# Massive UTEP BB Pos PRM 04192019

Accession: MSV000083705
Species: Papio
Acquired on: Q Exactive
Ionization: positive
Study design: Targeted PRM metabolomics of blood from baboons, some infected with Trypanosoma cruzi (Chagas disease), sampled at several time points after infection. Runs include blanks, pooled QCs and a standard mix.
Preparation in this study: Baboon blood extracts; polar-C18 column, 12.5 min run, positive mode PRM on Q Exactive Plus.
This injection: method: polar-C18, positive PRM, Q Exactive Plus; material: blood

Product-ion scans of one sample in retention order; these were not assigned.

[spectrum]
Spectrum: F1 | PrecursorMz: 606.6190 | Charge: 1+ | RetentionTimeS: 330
86.0967 ... 3.60
98.9755 ... 7.45
104.1071 ... 2.89
125.0002 ... 2.25
143.0002 ... 2.33
184.0730 ... 7.90
283.0982 ... 3.89
301.1101 ... 3.38
395.2235 ... 30.00
413.1867 ... 3.79
413.2364 ... 100.00
431.1906 ... 3.48
431.2465 ... 94.87
436.2510 ... 9.03
449.2571 ... 58.64
454.2647 ... 6.27
472.2752 ... 11.69
589.2664 ... 20.81

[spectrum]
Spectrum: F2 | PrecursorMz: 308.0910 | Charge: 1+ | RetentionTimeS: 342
70.0212 ... 78.42
93.0698 ... 15.88
95.0853 ... 16.92
119.0858 ... 16.84
194.9099 ... 15.88
242.8586 ... 16.28
285.1368 ... 100.00
303.1442 ... 19.23

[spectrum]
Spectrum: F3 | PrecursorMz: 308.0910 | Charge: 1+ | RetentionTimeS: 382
55.0550 ... 98.65
55.9699 ... 47.47
57.0707 ... 56.60
67.0547 ... 100.00
83.0859 ... 60.67
86.0967 ... 73.99
95.0857 ... 67.70
136.0384 ... 45.14
138.0556 ... 67.25
192.9111 ... 52.28

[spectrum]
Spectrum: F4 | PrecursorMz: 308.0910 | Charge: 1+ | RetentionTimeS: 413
52.0228 ... 36.50
55.0550 ... 51.80
56.9653 ... 53.74
57.0707 ... 100.00
67.0549 ... 49.72
68.0508 ... 43.51
69.0707 ... 57.16
70.0243 ... 94.01
71.0864 ... 57.02
82.0530 ... 57.79
85.1013 ... 49.33
86.0968 ... 50.85
95.0607 ... 48.48
95.0855 ... 53.88
104.1071 ... 46.58
108.0277 ... 47.71
184.0737 ... 50.95
220.9058 ... 50.39
224.7573 ... 41.18
264.7865 ... 43.30
282.2535 ... 48.06

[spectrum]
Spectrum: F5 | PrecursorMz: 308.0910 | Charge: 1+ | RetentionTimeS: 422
55.0549 ... 64.03
57.0706 ... 70.78
67.0547 ... 81.03
81.0704 ... 86.82
83.0859 ... 79.14
86.0970 ... 50.40
93.0705 ... 57.15
104.1071 ... 100.00
184.0728 ... 65.31
220.9057 ... 74.32
231.0845 ... 56.99

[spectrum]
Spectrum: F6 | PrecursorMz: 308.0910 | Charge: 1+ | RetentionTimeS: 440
67.0550 ... 55.88
69.0705 ... 56.51
71.0864 ... 50.29
81.0616 ... 55.20
81.0701 ... 54.96
95.0859 ... 80.56
104.1074 ... 100.00
105.1425 ... 45.72
110.9533 ... 47.23
196.0603 ... 45.63

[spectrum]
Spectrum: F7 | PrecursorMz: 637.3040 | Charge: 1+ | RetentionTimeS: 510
55.0550 ... 7.39
57.0706 ... 58.98
59.0498 ... 25.88
65.0392 ... 5.00
71.0734 ... 3.73
73.0289 ... 4.63
83.0495 ... 76.12
86.0968 ... 13.81
87.0444 ... 5.20
89.0601 ... 27.10
91.0546 ... 15.14
98.9845 ... 8.13
103.0755 ... 4.39
105.0701 ... 8.64
115.0542 ... 4.35
119.0860 ... 8.22
124.9999 ... 10.16
132.0931 ... 3.73
133.0860 ... 9.33
141.0695 ... 13.31
147.1166 ... 56.10
151.0155 ... 8.38
159.0802 ... 7.52
163.0151 ... 6.26
169.0756 ... 4.03
175.0153 ... 12.55
184.0730 ... 30.32
227.0456 ... 8.30
239.0460 ... 13.62
337.0231 ... 91.70
393.0852 ... 23.86
413.0550 ... 4.53
469.1169 ... 12.67
525.1795 ... 25.22
581.2420 ... 100.00
637.3048 ... 47.17

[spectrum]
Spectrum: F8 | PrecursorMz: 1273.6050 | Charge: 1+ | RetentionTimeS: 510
102.0914 ... 6.07
104.1072 ... 29.10
124.9999 ... 11.07
146.9816 ... 21.34
174.1166 ... 5.18
184.0728 ... 100.00
208.8304 ... 5.77
232.1481 ... 5.89
386.8651 ... 6.59
439.1036 ... 6.42
472.2752 ... 6.49
548.3442 ... 7.71
637.3028 ... 12.12
722.4973 ... 6.17
780.5499 ... 29.49
781.5497 ... 11.02
1133.6259 ... 9.42
1133.8972 ... 7.73

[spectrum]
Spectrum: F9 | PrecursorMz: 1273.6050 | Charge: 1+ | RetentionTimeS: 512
91.0545 ... 3.83
98.9844 ... 3.33
105.0701 ... 2.65
119.0854 ... 3.01
141.0696 ... 4.73
147.1166 ... 16.76
151.0154 ... 3.73
159.0802 ... 2.58
163.0148 ... 2.94
175.0154 ... 4.91
184.0731 ... 6.48
227.0461 ... 3.18
239.0466 ... 5.14
337.0229 ... 41.72
393.0853 ... 18.57
413.0547 ... 2.48
469.1169 ... 10.65
525.1791 ... 19.75
581.2414 ... 51.32
637.3043 ... 100.00

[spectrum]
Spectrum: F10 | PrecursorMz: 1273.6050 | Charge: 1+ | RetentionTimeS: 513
89.0598 ... 4.28
98.9844 ... 5.19
104.1073 ... 19.97
115.9214 ... 4.38
124.9998 ... 19.75
146.9816 ... 8.62
147.1166 ... 9.47
156.1199 ... 4.68
184.0732 ... 100.00
239.0475 ... 4.56
305.9800 ... 4.86
337.0225 ... 35.94
393.0851 ... 8.74
469.1158 ... 8.25
525.1775 ... 25.44
581.2417 ... 69.34
637.3043 ... 85.25
647.5308 ... 4.86
721.4800 ... 5.09
780.5573 ... 9.59
923.7679 ... 4.92
1082.4537 ... 5.15
1130.5626 ... 5.13
1136.1866 ... 6.65
1136.5215 ... 9.88

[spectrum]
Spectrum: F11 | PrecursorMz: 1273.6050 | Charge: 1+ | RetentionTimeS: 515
98.9843 ... 7.00
104.1075 ... 6.52
124.9998 ... 29.15
136.0501 ... 5.49
146.9818 ... 12.19
184.0732 ... 100.00
190.0446 ... 5.15
344.6649 ... 5.38
780.5492 ... 24.89
1136.5504 ... 12.28
1136.8027 ... 20.31
1210.4475 ... 6.23

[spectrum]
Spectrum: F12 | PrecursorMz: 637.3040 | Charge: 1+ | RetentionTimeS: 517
55.0549 ... 9.61
57.0706 ... 54.79
59.0498 ... 37.21
60.0815 ... 3.37
65.0393 ... 5.70
73.0289 ... 8.11
83.0495 ... 68.21
86.0968 ... 19.02
87.0443 ... 9.03
89.0600 ... 47.68
91.0545 ... 12.61
98.9845 ... 7.04
101.0600 ... 6.81
103.0756 ... 9.69
104.1070 ... 2.93
105.0698 ... 7.12
119.0858 ... 6.27
124.9998 ... 10.07
133.0858 ... 15.54
141.0696 ... 7.42
147.1019 ... 6.35
147.1165 ... 40.67
151.0154 ... 6.06
159.0801 ... 5.43
163.0152 ... 5.96
175.0150 ... 13.13
184.0731 ... 54.59
227.0458 ... 5.88
239.0460 ... 11.30
336.9822 ... 2.82
337.0230 ... 79.20
393.0865 ... 22.73
469.1173 ... 13.33
525.1783 ... 18.29
581.2425 ... 100.00
637.3048 ... 42.29
